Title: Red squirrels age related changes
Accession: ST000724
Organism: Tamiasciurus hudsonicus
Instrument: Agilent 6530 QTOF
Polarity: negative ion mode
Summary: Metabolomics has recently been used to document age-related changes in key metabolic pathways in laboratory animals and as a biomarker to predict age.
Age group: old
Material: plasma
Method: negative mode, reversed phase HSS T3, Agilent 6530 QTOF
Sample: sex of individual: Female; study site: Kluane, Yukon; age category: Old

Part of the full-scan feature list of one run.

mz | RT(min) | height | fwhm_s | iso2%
271.070 | 3.70 | 1.5e4 | 9 | 53
181.050 | 3.92 | 3.9e4 | 7 | 2
254.081 | 3.95 | 3.7e4 | 5 | 32
218.105 | 3.95 | 2.6e4 | 5 | -
162.839 | 4.09 | 8.8e3 | 10 | -
285.062 | 4.10 | 1.7e5 | 9 | 3
307.043 | 4.10 | 1.5e4 | 10 | -
571.131 | 4.10 | 1.1e4 | 4 | 10
160.841 | 4.10 | 8.8e3 | 10 | -
333.075 | 4.32 | 2.4e4 | 7 | 34
343.103 | 4.32 | 1.9e4 | 6 | 5
269.067 | 4.35 | 1.2e4 | 8 | -
313.093 | 4.35 | 8.0e3 | 7 | 4
129.056 | 4.48 | 1.7e5 | 9 | 1
197.043 | 4.48 | 9.0e3 | 10 | -
138.056 | 4.77 | 8.6e3 | 5 | -
313.093 | 4.87 | 2.0e5 | 6 | 3
197.043 | 4.87 | 8.7e3 | 11 | -
129.056 | 4.89 | 2.3e5 | 9 | 1
246.038 | 4.91 | 9.8e3 | 6 | -
178.051 | 4.92 | 2.1e5 | 6 | 1
151.040 | 5.07 | 9.2e4 | 5 | 1
205.024 | 5.45 | 1.8e4 | 5 | -
137.037 | 5.46 | 2.9e4 | 5 | -
297.064 | 5.46 | 9.7e3 | 4 | -
194.996 | 5.47 | 9.7e3 | 5 | -
131.071 | 5.65 | 2.5e4 | 5 | -
168.989 | 5.75 | 2.6e4 | 17 | -
192.067 | 5.76 | 2.6e4 | 5 | 2
212.979 | 5.77 | 3.9e4 | 17 | -
265.075 | 5.83 | 1.1e4 | 7 | 8
165.019 | 5.89 | 1.1e4 | 8 | -
131.071 | 6.31 | 1.0e4 | 6 | -
135.045 | 6.42 | 5.6e4 | 5 | 1
231.077 | 6.44 | 1.5e4 | 5 | -
361.130 | 6.50 | 2.0e4 | 5 | 7
131.071 | 6.56 | 1.6e4 | 6 | -
249.088 | 6.61 | 2.1e4 | 5 | 4
233.103 | 6.65 | 1.5e4 | 5 | -
165.055 | 6.66 | 3.6e4 | 5 | -
345.134 | 6.74 | 2.4e4 | 5 | 4
165.055 | 7.24 | 3.7e4 | 5 | 2
211.061 | 7.24 | 8.0e3 | 5 | -
172.098 | 7.32 | 1.0e4 | 5 | -
345.135 | 7.55 | 6.9e4 | 5 | 4
165.032 | 7.64 | 1.1e4 | 6 | -
145.043 | 7.80 | 8.1e3 | 5 | -
206.082 | 7.87 | 9.5e3 | 5 | -
295.082 | 8.00 | 2.4e4 | 5 | 3
245.093 | 8.10 | 1.3e4 | 6 | -
137.024 | 8.42 | 4.1e4 | 8 | -
375.166 | 8.44 | 1.4e4 | 6 | 6
173.082 | 8.45 | 1.9e4 | 5 | 3
112.986 | 8.52 | 1.6e4 | 295 | -
413.122 | 8.62 | 4.0e4 | 9 | -
505.976 | 8.64 | 1.3e4 | 6 | 90
816.141 | 8.64 | 1.2e4 | 6 | -
713.259 | 8.65 | 2.0e5 | 5 | 11
239.143 | 8.65 | 9.6e3 | 6 | -
691.277 | 8.66 | 1.9e6 | 4 | 12
345.135 | 8.66 | 1.5e6 | 6 | 3
691.500 | 8.66 | 1.4e5 | 3 | -
381.111 | 8.66 | 1.2e5 | 7 | 33
818.140 | 8.67 | 8.7e3 | 6 | -
414.125 | 8.69 | 8.5e3 | 9 | -
403.093 | 8.71 | 9.9e3 | 11 | 41
311.092 | 8.81 | 2.1e4 | 5 | 5
382.150 | 9.06 | 2.7e4 | 5 | -
347.150 | 9.07 | 2.1e5 | 5 | 3
383.131 | 9.07 | 3.0e4 | 5 | 31
695.306 | 9.07 | 2.9e4 | 3 | 11
415.137 | 9.07 | 1.7e4 | 5 | 5
487.306 | 10.82 | 1.8e4 | 5 | 37
359.135 | 10.85 | 8.5e3 | 5 | -
349.106 | 10.87 | 8.9e3 | 6 | 31
209.079 | 10.93 | 1.2e4 | 5 | -
187.097 | 10.94 | 1.2e5 | 5 | 1
361.150 | 11.41 | 8.5e3 | 5 | -
159.102 | 11.92 | 1.0e4 | 5 | -
359.127 | 12.03 | 1.3e4 | 4 | -
389.124 | 12.07 | 2.0e4 | 5 | 5
345.156 | 12.24 | 2.0e4 | 5 | 5
527.250 | 12.28 | 8.0e3 | 5 | 9
199.097 | 12.33 | 9.5e3 | 5 | -
345.155 | 12.63 | 2.2e4 | 6 | -
345.155 | 12.92 | 2.1e4 | 6 | -
201.113 | 13.18 | 1.2e4 | 5 | -
159.102 | 13.28 | 1.4e4 | 5 | -
341.124 | 13.64 | 1.2e4 | 5 | -
185.118 | 13.74 | 1.4e4 | 5 | -
407.208 | 14.04 | 4.9e4 | 6 | 7
397.179 | 14.04 | 3.3e4 | 5 | 34
359.171 | 14.29 | 1.1e4 | 6 | -
411.185 | 14.37 | 1.0e4 | 11 | -
451.198 | 14.69 | 3.3e4 | 5 | 5
221.082 | 14.81 | 9.0e3 | 5 | -
215.129 | 15.09 | 9.3e3 | 5 | -
229.144 | 15.22 | 3.5e4 | 5 | -
313.119 | 15.80 | 8.0e3 | 5 | -
253.144 | 15.92 | 1.3e4 | 6 | 4
253.145 | 15.93 | 1.3e4 | 5 | 4
453.212 | 15.96 | 1.0e4 | 5 | -
242.176 | 16.00 | 1.7e4 | 5 | -
185.118 | 16.05 | 9.6e4 | 5 | 1
307.061 | 16.05 | 1.6e4 | 22 | -
545.204 | 16.15 | 1.5e4 | 5 | 7
550.237 | 16.38 | 8.1e3 | 5 | -
549.235 | 16.39 | 2.5e4 | 5 | 8
455.229 | 16.50 | 7.8e4 | 5 | 5
530.279 | 16.62 | 1.2e4 | 10 | 12
547.219 | 16.85 | 8.6e3 | 5 | 11
255.160 | 16.87 | 8.9e3 | 5 | -
329.233 | 16.95 | 1.5e4 | 6 | 3
343.177 | 17.00 | 5.6e4 | 5 | 4
309.171 | 17.47 | 9.4e3 | 5 | -
187.134 | 17.50 | 4.6e4 | 5 | 1
194.082 | 17.54 | 5.3e4 | 6 | 1
293.176 | 17.58 | 1.5e4 | 5 | -
594.306 | 17.94 | 1.1e4 | 5 | -
559.219 | 17.95 | 1.5e4 | 5 | 9
541.336 | 18.03 | 1.2e4 | 5 | 9
594.305 | 18.08 | 1.1e4 | 5 | -
423.275 | 18.31 | 1.3e4 | 5 | 4
660.168 | 18.41 | 4.0e4 | 7 | 11
582.272 | 18.53 | 2.9e4 | 13 | 13
561.234 | 18.55 | 1.2e4 | 5 | 11
514.286 | 18.56 | 1.1e6 | 9 | 9
435.204 | 18.58 | 6.5e5 | 5 | 4
871.414 | 18.58 | 9.2e4 | 4 | 15
972.476 | 18.58 | 1.9e4 | 6 | 24
535.128 | 18.58 | 1.2e4 | 5 | 15
950.494 | 18.58 | 9.9e3 | 5 | 22
471.180 | 18.59 | 3.4e4 | 5 | 34
503.190 | 18.59 | 2.3e4 | 6 | 7
893.394 | 18.59 | 9.9e3 | 4 | 18
578.355 | 18.99 | 1.0e4 | 6 | 9
515.231 | 19.06 | 1.3e4 | 4 | 10
541.339 | 19.07 | 2.7e4 | 5 | 9
531.309 | 19.07 | 8.1e3 | 5 | 42
413.218 | 19.09 | 1.1e4 | 5 | 7
478.317 | 19.27 | 8.3e3 | 5 | 8
416.301 | 19.39 | 9.8e3 | 5 | 5
437.219 | 19.42 | 5.8e5 | 5 | 4
875.444 | 19.42 | 6.5e4 | 4 | 14
505.206 | 19.42 | 3.2e4 | 6 | 6
473.195 | 19.42 | 2.6e4 | 6 | 34
897.425 | 19.42 | 1.2e4 | 4 | 18
537.144 | 19.42 | 8.3e3 | 5 | 18
495.177 | 19.43 | 1.0e4 | 6 | 38
463.234 | 19.64 | 1.2e4 | 5 | -
525.345 | 19.68 | 1.1e5 | 4 | 6
515.315 | 19.68 | 2.7e4 | 5 | 36
411.203 | 19.80 | 1.3e4 | 5 | -
277.179 | 19.97 | 8.5e3 | 4 | -
347.207 | 20.01 | 1.5e4 | 5 | 5
525.345 | 20.02 | 6.8e5 | 5 | 6
515.315 | 20.02 | 1.3e5 | 5 | 35
995.661 | 20.02 | 3.9e4 | 4 | 54
309.207 | 20.14 | 1.3e4 | 4 | -
498.290 | 20.20 | 7.1e4 | 10 | 9
311.222 | 20.25 | 1.7e4 | 6 | -
313.238 | 20.40 | 1.3e4 | 5 | 4
385.224 | 20.42 | 6.2e4 | 5 | 4
397.224 | 20.53 | 6.9e4 | 5 | 4
612.319 | 20.53 | 1.2e4 | 5 | 10
453.286 | 20.59 | 1.3e4 | 5 | 6
407.281 | 20.60 | 4.8e4 | 4 | 4
443.257 | 20.60 | 8.9e3 | 4 | 35
498.290 | 20.61 | 1.9e4 | 12 | -
335.223 | 20.67 | 1.1e4 | 5 | -
389.218 | 20.88 | 9.3e3 | 9 | 6
315.254 | 20.88 | 8.4e3 | 4 | -
361.224 | 20.89 | 1.8e4 | 5 | 4
417.229 | 20.91 | 8.5e3 | 4 | -
445.296 | 20.97 | 9.8e3 | 4 | 9
376.226 | 21.10 | 9.7e3 | 5 | -
399.238 | 21.17 | 1.6e4 | 5 | 8
250.145 | 21.22 | 1.2e4 | 4 | -
309.207 | 21.23 | 1.2e4 | 3 | 5
417.229 | 21.27 | 4.8e4 | 4 | 5
315.255 | 21.29 | 2.4e4 | 4 | -
285.207 | 21.29 | 1.5e4 | 4 | 3
399.218 | 21.39 | 8.3e3 | 4 | -
265.148 | 21.40 | 3.7e4 | 20 | 7
271.228 | 21.46 | 1.6e4 | 5 | -
753.407 | 21.55 | 1.1e4 | 7 | -
376.201 | 21.56 | 1.3e4 | 6 | -
295.228 | 21.59 | 4.5e4 | 4 | -
293.212 | 21.61 | 1.3e4 | 4 | -
512.300 | 21.64 | 4.2e4 | 4 | 6
586.316 | 21.67 | 8.9e3 | 4 | 9
271.228 | 21.69 | 8.1e3 | 4 | -
311.223 | 21.71 | 1.1e5 | 3 | 3
333.205 | 21.71 | 1.1e4 | 4 | -
562.315 | 21.71 | 1.0e4 | 4 | 9
538.316 | 21.72 | 5.8e4 | 4 | 6
528.286 | 21.72 | 9.9e3 | 4 | 38
467.303 | 21.73 | 1.1e4 | 3 | 8
297.153 | 21.78 | 2.2e4 | 20 | -
391.286 | 21.81 | 1.7e4 | 4 | 7
116.928 | 21.82 | 1.6e4 | 56 | -
378.243 | 21.82 | 6.7e4 | 4 | 3
586.316 | 21.83 | 6.4e4 | 3 | 7
319.228 | 21.83 | 6.3e4 | 3 | -
576.287 | 21.83 | 1.0e4 | 3 | 44
199.170 | 21.84 | 3.5e4 | 3 | -
299.096 | 21.84 | 1.2e4 | 3 | -
267.158 | 21.84 | 1.1e4 | 3 | -
562.316 | 21.87 | 7.3e4 | 4 | 6
361.205 | 21.87 | 3.8e4 | 3 | 11
120.996 | 21.87 | 2.4e4 | 3 | 7
526.315 | 21.87 | 1.8e4 | 4 | -
552.287 | 21.87 | 1.2e4 | 4 | 40
498.263 | 21.87 | 1.1e4 | 3 | 7
297.243 | 21.88 | 5.0e4 | 7 | 3
295.228 | 21.88 | 1.9e4 | 7 | -
538.317 | 21.89 | 3.2e5 | 4 | 5
528.287 | 21.89 | 4.5e4 | 4 | 35
606.303 | 21.89 | 1.7e4 | 4 | -
343.082 | 21.90 | 1.2e4 | 3 | -
870.518 | 21.91 | 1.1e5 | 3 | 17
445.188 | 21.91 | 4.7e4 | 5 | 8
377.201 | 21.92 | 5.0e5 | 4 | 7
136.992 | 21.92 | 3.3e5 | 4 | 5
755.410 | 21.92 | 2.8e5 | 3 | 18
413.177 | 21.92 | 7.9e4 | 3 | 38
777.390 | 21.92 | 5.4e4 | 3 | 18
477.126 | 21.92 | 5.3e4 | 3 | 15
496.100 | 21.92 | 1.3e4 | 3 | 44
73.030 | 21.92 | 9.5e3 | 4 | -
357.265 | 21.92 | 1.7e4 | 3 | -
435.159 | 21.92 | 1.7e4 | 4 | 41
450.263 | 21.93 | 1.2e4 | 3 | -
249.150 | 22.00 | 2.0e4 | 3 | 4
564.333 | 22.01 | 7.3e5 | 3 | 6
554.303 | 22.01 | 8.3e4 | 4 | 35
632.319 | 22.01 | 3.2e4 | 4 | 7
636.262 | 22.01 | 8.8e3 | 4 | 13
504.310 | 22.01 | 8.5e3 | 3 | 6
383.225 | 22.02 | 1.2e4 | 2 | -
995.613 | 22.02 | 1.1e4 | 3 | 23
588.333 | 22.03 | 1.7e5 | 4 | 6
476.280 | 22.03 | 1.7e5 | 3 | 5
526.317 | 22.03 | 1.3e5 | 4 | 7
578.304 | 22.04 | 2.5e4 | 3 | 38
612.330 | 22.04 | 2.0e4 | 4 | 8
516.287 | 22.04 | 1.8e4 | 3 | 40
380.258 | 22.04 | 1.3e4 | 4 | -
656.318 | 22.04 | 8.9e3 | 4 | 11
130.944 | 22.05 | 3.9e4 | 13 | -
100.934 | 22.05 | 3.2e4 | 12 | -
144.923 | 22.05 | 1.4e4 | 11 | 11
500.280 | 22.06 | 1.0e5 | 4 | 4
460.365 | 22.06 | 1.2e4 | 3 | 7
450.335 | 22.06 | 9.5e3 | 3 | 38
524.279 | 22.07 | 2.7e4 | 3 | -
313.238 | 22.09 | 4.2e4 | 3 | 4
632.319 | 22.12 | 2.8e4 | 2 | 7
650.277 | 22.12 | 8.9e3 | 5 | 14
554.303 | 22.12 | 8.7e4 | 5 | 36
564.333 | 22.13 | 1.1e6 | 4 | 6
504.310 | 22.13 | 1.3e4 | 5 | 7
367.246 | 22.13 | 9.5e3 | 10 | -
818.593 | 22.14 | 2.0e4 | 3 | 15
588.333 | 22.15 | 2.1e5 | 5 | -
299.260 | 22.15 | 1.4e5 | 4 | 3
476.280 | 22.16 | 5.8e5 | 3 | 4
612.331 | 22.16 | 1.9e4 | 4 | -
578.304 | 22.16 | 1.4e4 | 6 | 34
995.612 | 22.17 | 4.4e4 | 3 | 17
500.280 | 22.17 | 2.4e5 | 3 | 5
524.279 | 22.17 | 5.5e4 | 3 | 6
971.611 | 22.18 | 2.2e4 | 3 | 17
540.333 | 22.19 | 4.9e5 | 3 | 5
530.303 | 22.20 | 4.7e4 | 4 | 35
608.319 | 22.20 | 1.7e4 | 4 | -
452.278 | 22.21 | 2.4e4 | 3 | 6
552.331 | 22.22 | 1.9e4 | 4 | -
590.346 | 22.24 | 3.4e4 | 3 | 8
116.928 | 22.24 | 1.4e4 | 7 | -
321.174 | 22.26 | 5.6e4 | 7 | 8
130.944 | 22.26 | 3.6e4 | 6 | 6
363.254 | 22.26 | 3.0e4 | 3 | -
100.934 | 22.26 | 3.0e4 | 7 | -
144.923 | 22.26 | 1.2e4 | 7 | -
297.243 | 22.27 | 2.3e4 | 4 | -
530.303 | 22.28 | 9.4e4 | 6 | 35
608.319 | 22.28 | 2.9e4 | 2 | -
626.277 | 22.28 | 9.2e3 | 7 | 13
614.346 | 22.28 | 9.1e3 | 3 | -
540.332 | 22.30 | 1.2e6 | 5 | 6
540.533 | 22.30 | 8.2e4 | 2 | -
400.213 | 22.32 | 1.8e4 | 4 | 6
526.294 | 22.32 | 1.7e4 | 3 | -
452.279 | 22.32 | 2.0e5 | 3 | 4
480.309 | 22.32 | 1.5e4 | 6 | -
299.203 | 22.33 | 2.6e4 | 3 | 3
947.612 | 22.33 | 1.6e4 | 3 | 16
794.536 | 22.33 | 1.1e4 | 3 | 15
367.191 | 22.33 | 9.4e3 | 3 | -
566.348 | 22.34 | 1.0e5 | 4 | -
478.295 | 22.34 | 7.8e4 | 3 | -
973.627 | 22.34 | 9.2e3 | 3 | 21
590.348 | 22.36 | 1.2e5 | 3 | 6
502.294 | 22.36 | 2.3e4 | 4 | 6
580.319 | 22.36 | 1.4e4 | 4 | 39
251.201 | 22.37 | 1.1e4 | 3 | -
614.347 | 22.38 | 8.6e4 | 3 | 8
604.318 | 22.38 | 1.1e4 | 3 | 43
116.929 | 22.38 | 1.0e4 | 6 | -
305.180 | 22.40 | 1.2e5 | 6 | 7
526.295 | 22.40 | 4.1e4 | 3 | -
826.527 | 22.41 | 1.1e4 | 5 | 20
635.338 | 22.41 | 8.8e3 | 7 | -
556.319 | 22.42 | 7.4e4 | 6 | 35
566.348 | 22.42 | 1.0e6 | 5 | 6
506.325 | 22.42 | 1.2e4 | 5 | -
478.295 | 22.44 | 5.6e5 | 3 | 4
400.215 | 22.44 | 1.0e4 | 3 | -
399.276 | 22.44 | 9.1e3 | 3 | -
546.283 | 22.46 | 1.2e4 | 4 | -
634.334 | 22.47 | 2.6e4 | 7 | -
592.360 | 22.47 | 8.1e3 | 3 | -
271.228 | 22.47 | 3.4e4 | 3 | -
524.336 | 22.49 | 1.1e4 | 3 | -
227.202 | 22.50 | 5.3e4 | 3 | -
616.362 | 22.50 | 1.8e4 | 3 | 8
295.189 | 22.50 | 1.4e4 | 3 | -
436.284 | 22.51 | 1.4e4 | 3 | -
581.479 | 22.52 | 1.0e4 | 3 | 11
554.348 | 22.52 | 3.3e5 | 3 | -
389.247 | 22.52 | 5.9e4 | 3 | -
399.276 | 22.52 | 5.5e4 | 3 | 5
544.317 | 22.52 | 4.4e4 | 3 | 34
341.270 | 22.52 | 3.4e4 | 3 | 3
622.335 | 22.52 | 2.2e4 | 3 | -
466.295 | 22.53 | 2.0e4 | 3 | -
403.310 | 22.54 | 8.7e3 | 3 | 36
301.217 | 22.55 | 5.4e4 | 3 | 4
526.352 | 22.55 | 4.2e4 | 3 | -
592.363 | 22.56 | 1.3e5 | 3 | 9
582.334 | 22.56 | 1.9e4 | 3 | 42
660.352 | 22.56 | 1.1e4 | 3 | 15
438.300 | 22.56 | 9.9e3 | 3 | -
504.310 | 22.57 | 1.4e4 | 3 | -
345.205 | 22.57 | 1.3e4 | 4 | -
277.218 | 22.58 | 1.4e5 | 4 | 2
311.169 | 22.58 | 3.2e4 | 13 | -
636.352 | 22.60 | 2.8e4 | 4 | 9
462.300 | 22.60 | 1.7e4 | 3 | -
568.364 | 22.61 | 4.9e5 | 3 | 6
558.335 | 22.61 | 5.6e4 | 3 | 38
480.311 | 22.62 | 5.9e4 | 3 | -
776.581 | 22.62 | 9.8e3 | 3 | -
253.217 | 22.63 | 1.0e5 | 4 | 2
321.203 | 22.63 | 1.9e4 | 3 | -
599.507 | 22.63 | 8.9e3 | 4 | 15
634.388 | 22.63 | 8.0e3 | 3 | -
552.367 | 22.64 | 8.6e4 | 3 | 7
542.338 | 22.64 | 1.3e4 | 3 | -
367.244 | 22.65 | 1.2e4 | 13 | -
381.260 | 22.65 | 1.2e4 | 10 | 35
464.313 | 22.65 | 9.0e3 | 3 | -
391.287 | 22.67 | 5.3e4 | 13 | -
417.300 | 22.67 | 1.1e4 | 3 | -
558.334 | 22.68 | 6.2e4 | 5 | 37
301.217 | 22.68 | 3.2e4 | 4 | -
401.290 | 22.68 | 1.5e4 | 3 | -
824.580 | 22.68 | 1.0e4 | 3 | 16
633.491 | 22.68 | 1.0e4 | 3 | -
647.508 | 22.68 | 1.3e4 | 3 | -
568.363 | 22.69 | 8.3e5 | 5 | 6
480.311 | 22.70 | 5.6e5 | 3 | 4
508.341 | 22.70 | 9.9e3 | 5 | 7
241.217 | 22.71 | 2.3e4 | 3 | -
327.234 | 22.73 | 1.4e5 | 3 | 3
850.596 | 22.73 | 1.0e4 | 2 | -
826.597 | 22.73 | 2.7e4 | 2 | -
395.223 | 22.73 | 9.1e3 | 3 | -
303.234 | 22.74 | 5.4e5 | 3 | 2
371.221 | 22.74 | 4.0e4 | 3 | -
635.518 | 22.74 | 2.1e4 | 2 | -
629.455 | 22.74 | 1.6e4 | 2 | -
393.262 | 22.75 | 3.9e4 | 2 | -
605.456 | 22.75 | 2.6e4 | 3 | 13
802.598 | 22.75 | 2.6e4 | 3 | 14
401.291 | 22.75 | 2.6e4 | 3 | 6
666.395 | 22.75 | 9.1e3 | 3 | -
341.207 | 22.75 | 9.0e3 | 3 | -
279.233 | 22.76 | 1.2e6 | 3 | 2
347.221 | 22.76 | 9.0e4 | 4 | 3
581.456 | 22.76 | 5.8e4 | 3 | 8
315.210 | 22.76 | 5.6e4 | 2 | 35
311.169 | 22.76 | 3.7e4 | 8 | 6
398.133 | 22.76 | 3.5e4 | 3 | -
611.508 | 22.76 | 3.1e4 | 4 | 18
625.524 | 22.76 | 2.8e4 | 4 | 14
337.184 | 22.76 | 2.3e4 | 3 | -
367.245 | 22.76 | 2.0e4 | 9 | 44
325.238 | 22.76 | 1.7e4 | 3 | -
